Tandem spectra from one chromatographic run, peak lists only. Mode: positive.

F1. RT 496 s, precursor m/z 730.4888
                 mz  Relative intensity
             74.097                 999
            183.163                 775
            185.160                 166
            147.186                 165
            217.977                  96
            218.003                  70
            292.228                  52
            303.330                  48
            538.244                  36
            262.720                  35
            403.298                  35
             86.999                  29

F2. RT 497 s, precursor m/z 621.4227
                 mz  Relative intensity
             74.097                 999
            621.418                 477
            183.162                 432
            185.159                 102
            147.186                  92
            218.809                  73
             75.100                  39
            356.925                  26
            106.130                  25

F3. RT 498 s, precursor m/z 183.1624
                 mz  Relative intensity
             74.097                 999
            113.964                 271
            131.974                 112
             57.071                 105
            159.969                  77
            159.946                  58
             72.938                  54
            155.086                  46
             98.985                  44
             81.070                  43
             56.943                  41
            168.094                  40
             95.086                  39
            109.101                  31
            141.959                  31
             97.969                  30
            118.968                  28
             85.066                  26
            155.976                  26
            123.081                  25
            109.065                  22
            137.097                  21

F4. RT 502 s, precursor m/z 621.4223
                 mz  Relative intensity
             74.097                 999
            183.163                 542
            621.416                 492
            185.159                 132
            147.186                 122
            303.314                  76
            303.349                  51
             69.045                  49
            127.976                  36

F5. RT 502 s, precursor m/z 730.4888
                 mz  Relative intensity
             74.097                 999
            183.162                 621
            185.159                 148
            220.097                 121
            147.186                  86
            443.707                  41
            121.132                  39
            395.980                  33
             51.009                  29

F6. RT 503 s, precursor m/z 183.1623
                 mz  Relative intensity
             74.097                 999
            113.964                 255
             57.071                 111
            131.974                 101
             72.938                  59
            159.969                  52
             56.943                  42
            155.975                  41
            155.085                  40
             95.086                  39
            118.968                  37
            159.945                  35
            141.959                  35
             98.984                  34
             90.948                  32
             97.969                  31
            168.094                  25
             99.081                  24
            123.081                  24
             83.086                  24
             81.070                  23
            123.117                  23
            137.002                  22
            109.065                  20

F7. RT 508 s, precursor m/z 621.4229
                 mz  Relative intensity
             74.097                 999
            183.162                 579
            147.186                 129
            185.159                 111
            621.416                  95
            222.764                  49
            346.204                  30
            200.252                  26
            184.169                  23

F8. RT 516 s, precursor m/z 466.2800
                 mz  Relative intensity
             74.097                 999
            217.868                 153
             57.071                 116
            217.842                 102
            303.343                  54
            303.310                  51
            334.767                  50
             72.875                  48
             86.036                  46
             76.071                  44
            282.286                  43

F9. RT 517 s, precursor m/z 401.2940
                 mz  Relative intensity
             74.097                 999
            183.162                 128
            303.319                  34
            147.185                  23
            177.090                  23
             69.071                  22
            277.120                  21

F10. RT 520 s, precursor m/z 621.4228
                 mz  Relative intensity
             74.097                 999
            183.162                 616
            216.875                 177
            185.160                 168
            147.186                  79
            303.333                  54
             57.071                  28
            378.420                  28
            335.884                  27
            177.035                  23
            464.302                  22
            174.792                  22

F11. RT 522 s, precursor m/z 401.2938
                 mz  Relative intensity
             74.097                 999
            183.162                 100
            303.319                  53
             75.100                  45
             99.045                  36
            119.085                  31

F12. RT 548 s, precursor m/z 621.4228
                 mz  Relative intensity
             74.097                 999
            183.162                 456
            147.185                 107
            220.281                  90
            185.159                  86
            125.906                  31
            367.105                  30
            115.134                  28
             90.923                  28

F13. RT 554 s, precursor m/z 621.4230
                 mz  Relative intensity
             74.097                 999
            183.162                 672
            185.160                 130
            147.186                  73
            224.218                  40
            364.258                  37
            283.344                  32
            466.718                  31
            159.988                  30
            260.732                  29
             80.095                  28

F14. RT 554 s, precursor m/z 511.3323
                 mz  Relative intensity
            511.332                 999
            219.174                 236
            292.157                 230
             74.097                 127
            264.162                  80
            249.139                  76
            203.143                  53
            293.164                  52
            250.108                  18
            324.692                  17
             55.924                  17

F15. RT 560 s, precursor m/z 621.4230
                 mz  Relative intensity
             74.097                 999
            183.162                 453
            185.160                 130
            147.186                 117
            224.229                  31
            148.126                  31
            522.619                  30
            152.886                  26
            164.836                  25
            370.459                  24
            349.169                  24
            342.264                  21

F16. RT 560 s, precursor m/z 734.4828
                 mz  Relative intensity
             74.097                 999
            185.159                 386
            183.162                 338
            147.185                 151
            641.540                  73
            109.064                  70
            276.986                  59
            232.121                  51

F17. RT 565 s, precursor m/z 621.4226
                 mz  Relative intensity
             74.097                 999
            183.162                 442
            185.159                 128
            147.185                 100
             75.100                  33
            224.233                  25
            229.045                  23

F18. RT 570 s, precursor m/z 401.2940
                 mz  Relative intensity
             74.097                 999
            218.247                 122
            343.131                 107
            183.163                 103
             81.071                  39
            401.291                  38
             57.071                  35
            303.331                  33
            147.186                  33
             80.949                  33
            131.085                  29
            159.189                  27
             93.891                  21

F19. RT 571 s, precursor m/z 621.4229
                 mz  Relative intensity
             74.097                 999
            183.162                 443
            185.160                 113
            147.186                  99
            222.167                  39
             90.890                  31
            607.100                  30

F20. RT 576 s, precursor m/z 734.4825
                 mz  Relative intensity
             74.097                 999
            185.159                 386
            183.162                 342
            147.186                  73
            303.316                  69
            120.002                  51
            212.210                  47
             61.910                  46

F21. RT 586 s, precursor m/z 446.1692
                 mz  Relative intensity
             74.097                 999
            219.869                 150
             57.071                 138
            219.891                  65

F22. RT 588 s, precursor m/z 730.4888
                 mz  Relative intensity
             74.097                 999
            183.162                 978
            185.159                 178
            216.861                 136
            147.186                 131
            650.451                  66
            292.229                  62
            294.226                  36
            605.424                  36
            303.320                  35
            401.293                  26
            403.292                  24
             94.968                  22

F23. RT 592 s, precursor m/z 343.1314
                 mz  Relative intensity
            343.131                 999
            303.331                  91
             95.086                  88
            297.219                  67
             74.097                  61
            210.976                  58
            169.100                  56
            283.168                  47
            203.143                  45
             81.070                  45
             50.955                  42
             55.055                  39
             67.054                  35

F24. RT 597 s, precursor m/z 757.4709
                 mz  Relative intensity
            757.471                 999
             74.097                 109
            438.981                  60
            475.302                  56
            269.266                  52
            401.811                  48

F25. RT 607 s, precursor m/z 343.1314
                 mz  Relative intensity
            343.132                 999
             95.086                 115
             81.070                 103
             67.055                  76
            159.118                  52
            303.326                  51
            109.102                  46
            105.070                  46
             85.999                  44
            238.139                  43
            191.107                  42
            159.082                  40
             69.883                  40

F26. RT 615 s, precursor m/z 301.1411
                 mz  Relative intensity
            301.140                 999
            220.815                 126
            175.148                 124
            107.085                 118
            133.101                  98
             95.086                  86
            145.101                  82
            185.133                  77
            255.214                  73
            121.101                  66
            269.152                  66
            219.198                  65
             69.071                  61

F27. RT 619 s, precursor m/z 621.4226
                 mz  Relative intensity
             74.097                 999
            183.162                 467
            185.159                 136
            147.185                  94
             75.100                  27

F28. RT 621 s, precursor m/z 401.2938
                 mz  Relative intensity
             74.097                 999
            217.119                 130
            183.162                 124
            343.132                  70
            217.145                  58
            341.207                  48
            303.317                  40
             57.071                  40
            342.103                  33
            147.186                  27
            221.956                  26
             80.948                  26
             95.049                  25
            150.037                  23
             91.054                  23
            212.778                  22

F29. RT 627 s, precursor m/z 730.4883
                 mz  Relative intensity
             74.097                 999
            183.162                 777
            185.159                 132
            147.186                 121
            292.227                  46
            650.446                  21

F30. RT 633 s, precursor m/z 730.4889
                 mz  Relative intensity
             74.097                 999
            183.162                 969
            185.159                 187
            147.186                 153
            292.228                  47
            219.176                  35
            294.227                  26
            401.296                  23

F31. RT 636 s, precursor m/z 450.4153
                 mz  Relative intensity
             74.097                 999
             57.071                  94
             80.948                  24
            303.338                  21

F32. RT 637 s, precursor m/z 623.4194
                 mz  Relative intensity
             74.097                 999
            183.162                 363
            185.159                 258
            147.186                 101
            303.324                  26
            217.266                  22
             75.100                  22

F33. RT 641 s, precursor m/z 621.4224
                 mz  Relative intensity
             74.097                 999
            183.162                 461
            185.159                 108
            147.186                  85
            218.936                  51

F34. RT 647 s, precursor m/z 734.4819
                 mz  Relative intensity
             74.097                 999
            183.162                 365
            185.159                 332
            147.186                  93
             75.100                  68
             57.071                  42
            184.166                  35
            294.223                  26
            630.561                  20

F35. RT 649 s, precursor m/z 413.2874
                 mz  Relative intensity
            216.844                 999
            303.329                 339
             74.097                 281
            173.078                 141
             65.096                 120
            240.168                 119
            233.012                 116

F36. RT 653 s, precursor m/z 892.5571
                 mz  Relative intensity
            183.162                 999
             74.097                 740
            401.294                 236
            147.186                 150
            403.291                 142
            185.160                 141
            292.227                  78
            294.226                  22

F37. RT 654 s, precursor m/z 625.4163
                 mz  Relative intensity
             74.097                 999
            185.159                 394
            183.162                 245
            216.866                 100
            147.185                  80
             75.100                  24
            184.165                  22
            303.332                  20

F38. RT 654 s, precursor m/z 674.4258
                 mz  Relative intensity
             74.097                 999
            183.163                 676
            185.159                 141
            147.186                 122
             57.071                  31
            403.292                  23
            479.135                  22
            280.944                  22
            501.302                  21
            303.340                  21
             54.918                  20

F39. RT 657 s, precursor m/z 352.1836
                 mz  Relative intensity
             74.097                 999
            132.055                 427
            134.052                 212
             96.079                 155
             52.972                  35
             60.981                  35

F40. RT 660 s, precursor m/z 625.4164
                 mz  Relative intensity
             74.097                 999
            185.159                 329
            183.162                 243
            147.186                  71
             75.100                  42
            303.336                  27

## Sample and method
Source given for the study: environmental samples
Instrument: Q Exactive HF
Preparation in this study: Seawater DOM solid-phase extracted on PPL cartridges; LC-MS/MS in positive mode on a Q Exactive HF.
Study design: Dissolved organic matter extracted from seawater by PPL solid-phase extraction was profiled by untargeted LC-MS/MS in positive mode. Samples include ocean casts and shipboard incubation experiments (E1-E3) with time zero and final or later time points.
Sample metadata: extract: PPL solid-phase extraction; material: seawater dissolved organic matter; setting: incubation experiment E2; method: LC-MS/MS positive mode, Q Exactive HF
Project: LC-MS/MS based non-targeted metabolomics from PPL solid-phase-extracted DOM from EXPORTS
